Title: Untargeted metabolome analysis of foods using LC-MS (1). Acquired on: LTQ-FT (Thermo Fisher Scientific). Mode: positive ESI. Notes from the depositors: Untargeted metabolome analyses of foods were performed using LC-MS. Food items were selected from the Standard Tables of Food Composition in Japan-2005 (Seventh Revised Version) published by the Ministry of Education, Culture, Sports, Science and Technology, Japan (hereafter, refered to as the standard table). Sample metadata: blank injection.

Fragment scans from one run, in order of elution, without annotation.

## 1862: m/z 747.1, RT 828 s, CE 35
mz:
747.1 721.7 571.6
RelativeIntensity:
100.0 72.3 62.5

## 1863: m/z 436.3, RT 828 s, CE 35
mz:
406.3 392.4 279.1 170.0
RelativeIntensity:
100.0 33.7 24.9 24.9

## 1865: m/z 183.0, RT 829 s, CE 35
mz:
141.9 159.7
RelativeIntensity:
100.0 3.5

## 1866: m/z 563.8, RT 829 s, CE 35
mz:
313.9 313.1 506.9 545.7 291.1
RelativeIntensity:
100.0 97.2 31.3 23.1 20.3

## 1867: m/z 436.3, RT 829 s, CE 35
mz:
392.3 391.6 402.3 149.1 401.3 288.9 371.4 393.8 239.2 149.8 390.3 395.7 436.7 279.6
RelativeIntensity:
100.0 96.3 18.3 18.2 18.1 12.5 8.9 7.9 7.6 5.7 5.7 5.6 5.2 4.5

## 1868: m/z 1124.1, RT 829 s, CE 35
mz:
991.4 992.4 860.1 691.3 346.8
RelativeIntensity:
100.0 97.0 79.2 26.7 18.8

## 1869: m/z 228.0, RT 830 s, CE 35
mz:
186.8 207.0 169.4 200.2 166.1
RelativeIntensity:
100.0 15.9 14.2 7.9 5.2

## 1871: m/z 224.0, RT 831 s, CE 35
mz:
183.0 207.0 206.2 208.2 204.2 200.9 99.1 89.0
RelativeIntensity:
100.0 37.5 15.0 12.8 7.4 4.6 3.0 2.4

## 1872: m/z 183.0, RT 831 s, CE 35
mz:
141.8 159.8
RelativeIntensity:
100.0 2.2

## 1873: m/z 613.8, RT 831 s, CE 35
mz:
451.7 370.9 260.6
RelativeIntensity:
100.0 58.3 28.7

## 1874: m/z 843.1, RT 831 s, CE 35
mz:
807.9 793.2
RelativeIntensity:
100.0 79.6

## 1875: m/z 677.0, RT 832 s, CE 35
mz:
659.3 633.2 566.9 658.1
RelativeIntensity:
100.0 79.3 12.8 5.7

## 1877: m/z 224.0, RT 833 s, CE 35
mz:
182.9 207.2 206.1 200.8 203.5 191.7 180.3 212.9
RelativeIntensity:
100.0 33.3 17.9 10.0 7.5 3.6 3.0 2.9

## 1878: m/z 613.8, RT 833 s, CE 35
mz:
358.1
RelativeIntensity:
100.0

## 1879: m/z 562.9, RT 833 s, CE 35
mz:
516.9 554.7 521.2
RelativeIntensity:
100.0 57.4 31.4

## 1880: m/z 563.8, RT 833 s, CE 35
mz:
313.2 541.8 332.3 329.2 523.2 432.1 309.4 506.6 255.4 423.7 420.9 369.0 522.4 395.9
RelativeIntensity:
100.0 59.1 53.6 45.5 34.9 29.9 28.0 20.6 19.8 19.7 18.3 13.9 11.0 10.1

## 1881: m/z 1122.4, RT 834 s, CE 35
mz:
890.2 990.2 754.2 778.2 1122.2 879.2 544.4 878.4 678.1 777.1 858.2 655.8
RelativeIntensity:
100.0 97.2 46.1 39.6 39.3 29.2 26.0 18.1 15.9 13.6 13.5 9.9

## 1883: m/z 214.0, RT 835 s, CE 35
mz:
172.9
RelativeIntensity:
100.0

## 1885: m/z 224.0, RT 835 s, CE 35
mz:
182.9 207.1 200.4 205.9 177.9 174.9 209.2 196.1 180.1 204.2 171.3
RelativeIntensity:
100.0 26.7 7.1 6.8 4.7 4.2 3.1 3.0 2.5 2.5 2.3

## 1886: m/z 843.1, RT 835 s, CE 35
mz:
799.5 806.6 708.2
RelativeIntensity:
100.0 83.3 24.2

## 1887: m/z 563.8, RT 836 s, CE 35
mz:
431.1 540.6 499.6 313.3 232.3 546.2 487.1 553.6
RelativeIntensity:
100.0 63.2 53.3 47.2 38.8 29.5 18.6 13.7

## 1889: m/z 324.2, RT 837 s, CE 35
mz:
268.2
RelativeIntensity:
100.0

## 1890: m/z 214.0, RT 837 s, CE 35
mz:
172.9 196.0
RelativeIntensity:
100.0 2.8

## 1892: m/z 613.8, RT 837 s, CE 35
mz:
315.0 175.3 396.9 286.7 570.8
RelativeIntensity:
100.0 92.0 53.3 27.9 14.2

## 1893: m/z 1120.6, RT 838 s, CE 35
mz:
1065.3 790.2 989.9 558.6 1080.0 878.2 971.8 1120.3 1068.9 883.9
RelativeIntensity:
100.0 41.3 30.5 22.7 21.2 19.4 19.0 14.4 13.1 12.2

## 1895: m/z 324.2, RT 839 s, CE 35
mz:
268.2 212.0
RelativeIntensity:
100.0 2.9

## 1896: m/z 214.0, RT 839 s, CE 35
mz:
172.9
RelativeIntensity:
100.0

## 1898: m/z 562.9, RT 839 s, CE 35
mz:
562.7 558.5 234.4
RelativeIntensity:
100.0 63.9 63.2

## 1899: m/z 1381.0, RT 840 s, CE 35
mz:
1359.6 1299.7 707.5 1244.2
RelativeIntensity:
100.0 43.7 26.0 24.1

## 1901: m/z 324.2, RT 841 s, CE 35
mz:
268.2 212.2
RelativeIntensity:
100.0 3.7
